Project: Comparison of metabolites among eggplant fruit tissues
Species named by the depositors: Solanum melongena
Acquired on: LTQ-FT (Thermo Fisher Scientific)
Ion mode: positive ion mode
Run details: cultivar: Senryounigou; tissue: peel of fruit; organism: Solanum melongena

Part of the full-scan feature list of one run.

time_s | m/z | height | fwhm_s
1088 | 235.180 | 1.1e4 | 36
1088 | 707.149 | 4.9e3 | 18
1093 | 1213.375 | 2.1e4 | 14
1093 | 235.181 | 9.6e3 | 12
1093 | 1213.333 | 4.7e3 | 13
1096 | 709.745 | 7.2e3 | 39
1098 | 502.255 | 2.5e4 | 12
1098 | 822.309 | 6.9e3 | 45
1098 | 355.102 | 5.6e3 | 10
1100 | 919.252 | 1.3e5 | 12
1100 | 919.196 | 1.9e4 | 12
1100 | 919.285 | 1.7e4 | 12
1100 | 459.612 | 6.2e3 | 12
1102 | 919.168 | 1.1e4 | 12
1102 | 919.138 | 1.0e4 | 12
1102 | 459.619 | 6.2e3 | 10
1102 | 617.235 | 4.4e3 | 14
1105 | 472.245 | 3.5e4 | 8
1105 | 1406.489 | 6.4e3 | 14
1105 | 1299.329 | 4.7e3 | 11
1108 | 235.180 | 1.1e4 | 16
1108 | 710.247 | 6.5e3 | 39
1110 | 1157.384 | 8.2e3 | 7
1112 | 689.318 | 7.6e3 | 19
1115 | 937.262 | 9.9e3 | 10
1117 | 473.165 | 1.1e4 | 18
1117 | 311.113 | 5.0e3 | 15
1122 | 235.180 | 1.1e4 | 18
1122 | 1229.404 | 9.4e3 | 18
1122 | 442.171 | 8.7e3 | 10
1122 | 1213.378 | 6.2e3 | 18
1125 | 1227.390 | 1.7e4 | 18
1132 | 1155.369 | 5.1e4 | 10
1132 | 1181.350 | 1.8e4 | 12
1142 | 406.113 | 6.1e4 | 10
1142 | 1227.390 | 5.9e4 | 10
1142 | 406.102 | 1.3e4 | 8
1142 | 406.120 | 1.2e4 | 10
1142 | 1227.344 | 8.3e3 | 8
1142 | 1069.032 | 5.7e3 | 8
1144 | 695.366 | 1.5e4 | 8
1144 | 406.091 | 9.4e3 | 8
1144 | 406.097 | 8.7e3 | 10
1144 | 406.106 | 7.3e3 | 8
1146 | 235.180 | 1.1e4 | 33
1148 | 803.204 | 6.8e3 | 15
1148 | 965.257 | 4.6e3 | 13
1150 | 617.235 | 1.6e4 | 12
1150 | 822.309 | 6.5e3 | 20
1150 | 707.182 | 5.4e3 | 12
1158 | 963.151 | 4.1e4 | 10
1158 | 962.900 | 3.3e4 | 10
1158 | 770.522 | 1.6e4 | 10
1165 | 981.161 | 1.7e4 | 8
1165 | 785.331 | 8.4e3 | 8
1168 | 339.107 | 1.0e4 | 10
1171 | 680.743 | 8.9e3 | 11
1171 | 1215.391 | 7.2e3 | 10
1171 | 1378.489 | 5.4e3 | 11
1173 | 1228.395 | 5.0e3 | 13
1176 | 811.231 | 6.0e3 | 8
1179 | 235.181 | 9.4e3 | 11
1181 | 1376.476 | 4.5e3 | 13
1184 | 1299.330 | 1.8e4 | 22
1189 | 359.752 | 5.1e3 | 9
1191 | 981.400 | 8.4e4 | 9
1191 | 785.321 | 7.9e4 | 9
1191 | 981.150 | 7.5e4 | 9
1191 | 785.121 | 7.3e4 | 9
1191 | 785.522 | 6.7e4 | 9
1191 | 785.722 | 5.3e4 | 9
1191 | 980.899 | 3.8e4 | 9
1191 | 784.920 | 3.4e4 | 9
1191 | 785.922 | 2.7e4 | 9
1191 | 981.367 | 1.2e4 | 6
1191 | 1307.866 | 1.1e4 | 9
1191 | 981.434 | 1.1e4 | 9
1191 | 981.085 | 1.0e4 | 9
1191 | 785.145 | 1.0e4 | 9
1191 | 785.345 | 9.9e3 | 9
1191 | 785.747 | 7.4e3 | 9
1193 | 1285.315 | 5.9e3 | 14
1195 | 999.160 | 3.0e4 | 7
1195 | 998.910 | 2.2e4 | 12
1195 | 1227.391 | 2.0e4 | 9
1195 | 799.329 | 1.8e4 | 7
1195 | 799.529 | 1.7e4 | 12
1195 | 799.128 | 1.2e4 | 7
1197 | 799.728 | 1.6e4 | 10
1197 | 998.661 | 1.0e4 | 12
1200 | 235.180 | 1.2e4 | 45
1200 | 456.187 | 1.1e4 | 7
1200 | 707.182 | 7.0e3 | 26
1200 | 1213.334 | 6.7e3 | 12
1202 | 1213.375 | 2.9e4 | 12
1202 | 369.118 | 1.5e4 | 10
1202 | 1229.406 | 1.3e4 | 10
1208 | 235.181 | 1.2e4 | 23
1213 | 709.746 | 1.7e4 | 11
1216 | 1241.322 | 1.3e4 | 11
1221 | 1299.329 | 4.5e4 | 13
1221 | 1348.380 | 1.0e4 | 13
1221 | 1299.281 | 6.9e3 | 10
1221 | 1299.392 | 6.2e3 | 13
1221 | 1299.448 | 5.8e3 | 10
1223 | 1169.386 | 5.6e3 | 10
1231 | 709.746 | 1.1e4 | 11
1231 | 1436.499 | 7.2e3 | 8
1236 | 1227.391 | 5.3e4 | 10
1236 | 1228.352 | 4.5e3 | 7
1241 | 600.328 | 5.3e3 | 15
1244 | 1161.861 | 4.4e3 | 15
1254 | 1299.329 | 2.7e4 | 13
1254 | 1299.447 | 4.3e3 | 13
1257 | 595.166 | 3.5e4 | 10
1257 | 595.142 | 5.3e3 | 8
1259 | 1450.513 | 1.6e4 | 8
1259 | 709.745 | 1.2e4 | 8
1264 | 1168.869 | 7.5e3 | 14
1279 | 517.135 | 1.4e4 | 11
1282 | 470.203 | 6.4e3 | 14
1293 | 1197.871 | 1.2e4 | 11
1296 | 235.181 | 1.3e4 | 11
1301 | 1214.422 | 5.0e3 | 11
1307 | 1299.329 | 8.0e3 | 11
1309 | 235.180 | 1.3e4 | 24
1322 | 517.105 | 6.0e3 | 15
1325 | 517.134 | 1.5e5 | 12
1325 | 517.144 | 2.0e4 | 12
1325 | 1033.262 | 1.8e4 | 12
1325 | 1050.288 | 1.6e4 | 12
1325 | 258.565 | 9.7e3 | 10
1325 | 258.563 | 5.9e3 | 10
1325 | 518.120 | 4.7e3 | 12
1327 | 499.123 | 1.3e4 | 12
1329 | 258.566 | 5.9e3 | 10
1340 | 330.134 | 1.3e4 | 10
1345 | 235.182 | 1.1e4 | 10
1350 | 1047.538 | 2.7e4 | 10
1365 | 235.181 | 1.3e4 | 12
1365 | 380.032 | 9.6e3 | 194
1365 | 515.791 | 7.0e3 | 13
1367 | 1031.543 | 5.1e5 | 10
1367 | 1031.580 | 7.3e4 | 10
1367 | 1032.518 | 3.8e4 | 13
1367 | 515.764 | 2.5e4 | 10
1367 | 515.755 | 2.5e4 | 13
1367 | 515.774 | 1.6e4 | 10
1367 | 1032.048 | 9.9e3 | 8
1367 | 885.485 | 8.4e3 | 13
1367 | 343.849 | 8.1e3 | 8
1367 | 1031.338 | 7.3e3 | 10
1367 | 739.428 | 5.6e3 | 13
1367 | 515.729 | 5.6e3 | 8
1367 | 1032.688 | 5.6e3 | 10
1367 | 515.739 | 4.8e3 | 13
1367 | 343.853 | 4.6e3 | 8
1367 | 343.837 | 4.5e3 | 10
1367 | 515.721 | 4.2e3 | 8
1369 | 1066.580 | 2.2e4 | 15
1369 | 457.207 | 6.5e3 | 8
1383 | 1139.654 | 6.1e3 | 72
1391 | 1137.571 | 1.1e4 | 11
1396 | 235.181 | 1.1e4 | 18
1396 | 885.485 | 1.1e4 | 15
1401 | 235.180 | 1.3e4 | 54
1404 | 1117.589 | 7.3e4 | 9
1404 | 1117.707 | 1.1e4 | 11
1404 | 1126.055 | 6.8e3 | 9
1404 | 558.795 | 6.5e3 | 11
1404 | 1119.016 | 4.9e3 | 11
1404 | 372.503 | 4.8e3 | 9
1404 | 1118.782 | 4.6e3 | 14
1406 | 1117.544 | 4.7e5 | 11
1406 | 1118.046 | 8.0e4 | 11
1406 | 1117.628 | 6.2e4 | 11
1406 | 558.753 | 2.7e4 | 11
1406 | 558.763 | 2.2e4 | 14
1406 | 558.774 | 1.4e4 | 11
1406 | 1117.340 | 8.6e3 | 9
1406 | 558.723 | 5.9e3 | 9
1406 | 1134.572 | 5.0e3 | 11
1406 | 558.779 | 5.0e3 | 11
1406 | 558.733 | 5.0e3 | 14
1408 | 1152.581 | 2.2e4 | 21
1408 | 1119.517 | 1.7e4 | 24
1408 | 1153.081 | 7.7e3 | 21
1415 | 757.198 | 5.3e3 | 15
1423 | 235.180 | 1.3e4 | 18
1431 | 1045.559 | 7.0e3 | 13
1433 | 235.180 | 1.2e4 | 33
1433 | 753.407 | 4.9e3 | 10
1464 | 235.180 | 1.3e4 | 18
1469 | 1131.562 | 6.8e3 | 13
1472 | 741.204 | 9.2e3 | 10
1512 | 810.416 | 1.9e4 | 851
1512 | 380.032 | 8.5e3 | 33
1525 | 235.180 | 1.3e4 | 61
1540 | 810.917 | 1.5e4 | 834
1545 | 1015.381 | 5.1e3 | 41
1550 | 575.370 | 4.5e3 | 15
1550 | 778.429 | 4.3e3 | 15
1558 | 314.139 | 8.3e3 | 10
1563 | 577.385 | 4.9e3 | 10
1568 | 235.180 | 1.4e4 | 49
1576 | 811.419 | 8.4e3 | 712
1579 | 235.181 | 1.2e4 | 10
1581 | 796.475 | 6.9e3 | 45
1591 | 625.254 | 5.3e3 | 10
1599 | 600.302 | 6.8e3 | 9
1601 | 600.295 | 2.3e4 | 9
1603 | 235.180 | 1.5e4 | 44
1606 | 969.469 | 6.7e3 | 9
1608 | 380.032 | 9.6e3 | 115
1610 | 609.281 | 3.2e4 | 833
1610 | 794.459 | 9.0e3 | 23
1622 | 641.250 | 4.8e3 | 11
1628 | 798.491 | 5.1e3 | 27
1637 | 680.328 | 5.5e3 | 11
1642 | 235.180 | 1.4e4 | 27
1655 | 796.475 | 1.5e4 | 32
1655 | 496.323 | 8.4e3 | 94
1657 | 497.343 | 2.6e4 | 90
1660 | 496.339 | 3.9e4 | 90
1660 | 496.307 | 5.9e3 | 99
1660 | 496.315 | 5.2e3 | 92
1664 | 602.310 | 1.9e4 | 9
1669 | 797.479 | 6.1e3 | 30
1673 | 380.032 | 9.0e3 | 34
1673 | 334.295 | 5.5e3 | 9
1676 | 482.324 | 7.8e3 | 116
1678 | 500.249 | 4.9e3 | 9
1685 | 235.181 | 1.2e4 | 10
1695 | 665.317 | 1.0e4 | 20
1695 | 682.344 | 4.3e3 | 17
1709 | 235.180 | 1.5e4 | 69
1709 | 625.276 | 4.7e3 | 493
1721 | 796.475 | 6.1e3 | 23
1739 | 524.372 | 1.6e4 | 143
1752 | 235.181 | 1.3e4 | 10
1768 | 380.032 | 9.3e3 | 197
1775 | 235.181 | 1.3e4 | 10
1781 | 625.255 | 7.4e3 | 10
1783 | 235.180 | 1.4e4 | 62
1810 | 679.333 | 1.4e4 | 16
1810 | 696.359 | 9.6e3 | 19
1823 | 235.181 | 1.3e4 | 11
1839 | 235.180 | 1.4e4 | 64
1874 | 235.181 | 1.3e4 | 11
1882 | 680.328 | 5.3e3 | 29
1884 | 235.180 | 1.5e4 | 45
1884 | 663.301 | 4.5e3 | 29
1892 | 235.181 | 1.3e4 | 10
1892 | 552.330 | 9.1e3 | 10
1894 | 270.084 | 1.4e4 | 11
1897 | 134.540 | 6.1e3 | 10
1899 | 877.355 | 2.0e4 | 17
1899 | 269.084 | 1.9e4 | 17
1899 | 269.086 | 1.2e4 | 14
1899 | 646.110 | 9.6e3 | 19
1899 | 269.088 | 7.2e3 | 12
1901 | 269.080 | 1.2e5 | 12
1901 | 537.155 | 6.3e4 | 12
1901 | 270.084 | 3.1e4 | 10
1901 | 269.076 | 2.1e4 | 12
1901 | 537.135 | 9.4e3 | 10
1901 | 537.166 | 8.6e3 | 10
1901 | 134.539 | 7.8e3 | 10
1901 | 644.111 | 4.4e3 | 19
1901 | 753.362 | 4.2e3 | 12
1903 | 584.359 | 9.3e4 | 8
1903 | 584.371 | 1.4e4 | 10
1903 | 316.286 | 1.4e4 | 10
1903 | 316.277 | 6.3e3 | 10
1903 | 316.289 | 6.0e3 | 10
1903 | 316.271 | 5.2e3 | 8
1905 | 316.284 | 3.0e4 | 10
1905 | 316.273 | 5.1e3 | 8
1916 | 485.288 | 6.6e3 | 29
1919 | 552.330 | 5.0e3 | 13
1924 | 663.301 | 5.8e3 | 37
1926 | 609.281 | 3.4e4 | 551
1926 | 235.181 | 1.5e4 | 18
1929 | 680.328 | 5.8e3 | 34
1932 | 235.180 | 1.4e4 | 45
1940 | 235.181 | 1.4e4 | 11
1950 | 380.032 | 8.7e3 | 74
1966 | 682.344 | 4.3e3 | 34
1971 | 665.317 | 1.6e4 | 29
1977 | 235.181 | 1.2e4 | 11
1984 | 318.300 | 1.5e4 | 10
1984 | 235.180 | 1.5e4 | 13
1992 | 235.180 | 1.5e4 | 72
1992 | 625.276 | 4.6e3 | 356
2025 | 694.401 | 5.3e4 | 13
2025 | 677.374 | 5.1e4 | 13
2025 | 659.364 | 2.5e4 | 13
2025 | 497.311 | 1.5e4 | 13
2025 | 677.344 | 8.4e3 | 13
2025 | 694.369 | 7.9e3 | 13
2025 | 764.208 | 7.4e3 | 16
2028 | 404.207 | 9.5e3 | 16
2028 | 515.322 | 7.9e3 | 13
2028 | 677.313 | 5.8e3 | 13
2028 | 762.212 | 5.7e3 | 16
2030 | 266.233 | 8.0e3 | 21
2030 | 249.206 | 4.4e3 | 29
2036 | 665.317 | 1.7e4 | 31
2041 | 682.343 | 5.3e3 | 28
2061 | 235.180 | 1.5e4 | 36
2064 | 380.032 | 9.1e3 | 162
2069 | 694.401 | 1.4e4 | 13
2069 | 677.375 | 6.5e3 | 13
2092 | 714.519 | 5.5e3 | 283
2094 | 715.556 | 2.0e4 | 285
2103 | 476.262 | 2.8e4 | 11
2103 | 476.267 | 2.0e4 | 11
2103 | 951.547 | 1.7e4 | 11
2103 | 238.138 | 1.1e4 | 6
2103 | 238.137 | 1.0e4 | 16
2103 | 1189.822 | 5.6e3 | 11
2103 | 238.140 | 4.2e3 | 11
2106 | 476.277 | 2.0e5 | 11
2106 | 960.558 | 1.5e4 | 14
2106 | 238.135 | 9.7e3 | 16
2106 | 520.267 | 8.4e3 | 14
2106 | 477.289 | 6.4e3 | 14
2106 | 477.266 | 4.8e3 | 16
2113 | 235.180 | 1.6e4 | 34
2113 | 485.287 | 1.2e4 | 41
2115 | 595.288 | 1.6e4 | 13
2115 | 612.315 | 7.3e3 | 13
2115 | 577.278 | 5.2e3 | 15
2120 | 380.032 | 9.1e3 | 118
2125 | 235.180 | 1.6e4 | 35
2133 | 716.559 | 5.5e3 | 265
2143 | 476.287 | 5.1e3 | 12
2145 | 476.277 | 2.9e4 | 12
2150 | 714.552 | 3.9e4 | 275
2153 | 235.180 | 1.5e4 | 23
2155 | 679.391 | 1.6e4 | 13
2155 | 661.380 | 4.8e3 | 13
2158 | 696.417 | 1.9e4 | 13
2202 | 235.181 | 1.4e4 | 10
2215 | 235.181 | 1.5e4 | 10
2226 | 235.180 | 1.6e4 | 77
2236 | 259.660 | 5.4e3 | 15
2236 | 259.154 | 5.3e3 | 13
2236 | 1224.781 | 4.4e3 | 18
2236 | 259.170 | 4.3e3 | 13
2238 | 518.324 | 5.8e5 | 15
2238 | 1035.640 | 7.4e4 | 11
2238 | 259.160 | 2.6e4 | 15
2238 | 259.158 | 2.4e4 | 15
2238 | 259.163 | 1.8e4 | 13
2238 | 519.310 | 1.5e4 | 15
2238 | 380.032 | 9.8e3 | 135
2238 | 259.167 | 6.6e3 | 13
2238 | 259.151 | 6.1e3 | 13
2238 | 259.165 | 5.6e3 | 13
2238 | 259.149 | 4.7e3 | 11
2238 | 172.775 | 4.7e3 | 15
2238 | 1126.598 | 4.7e3 | 15
2238 | 172.772 | 4.3e3 | 11
2248 | 995.611 | 4.9e3 | 17
2250 | 239.142 | 5.1e3 | 17
2252 | 332.279 | 5.9e3 | 25
2255 | 478.306 | 6.3e4 | 11
2255 | 478.300 | 5.4e4 | 9
2255 | 478.313 | 2.1e4 | 11
2255 | 235.180 | 1.6e4 | 21
2255 | 478.320 | 1.5e4 | 11
2255 | 239.147 | 1.5e4 | 13
2255 | 479.273 | 6.5e3 | 11
2255 | 239.136 | 5.9e3 | 11
2255 | 239.644 | 5.0e3 | 13
2255 | 1184.751 | 4.9e3 | 17
2255 | 955.632 | 4.8e3 | 13
2257 | 478.292 | 5.1e5 | 13
2257 | 955.578 | 7.5e4 | 11
2257 | 239.143 | 2.5e4 | 13
2257 | 239.145 | 1.7e4 | 13
2257 | 479.281 | 1.5e4 | 13
2257 | 1432.864 | 1.2e4 | 11
2257 | 955.521 | 1.0e4 | 11
2257 | 239.137 | 5.8e3 | 13
2257 | 239.149 | 5.7e3 | 13
2257 | 239.139 | 4.6e3 | 13
2259 | 955.619 | 5.4e3 | 15
2263 | 376.306 | 6.4e3 | 14
2272 | 522.290 | 5.3e3 | 17
2274 | 522.283 | 1.9e4 | 17
2279 | 235.181 | 1.4e4 | 10
2287 | 259.160 | 4.9e3 | 18
2289 | 518.324 | 1.0e5 | 18
2291 | 235.180 | 1.7e4 | 53
2291 | 518.352 | 4.3e3 | 18
2293 | 497.311 | 6.8e4 | 13
2293 | 515.322 | 3.7e4 | 13
2293 | 532.348 | 3.0e4 | 15
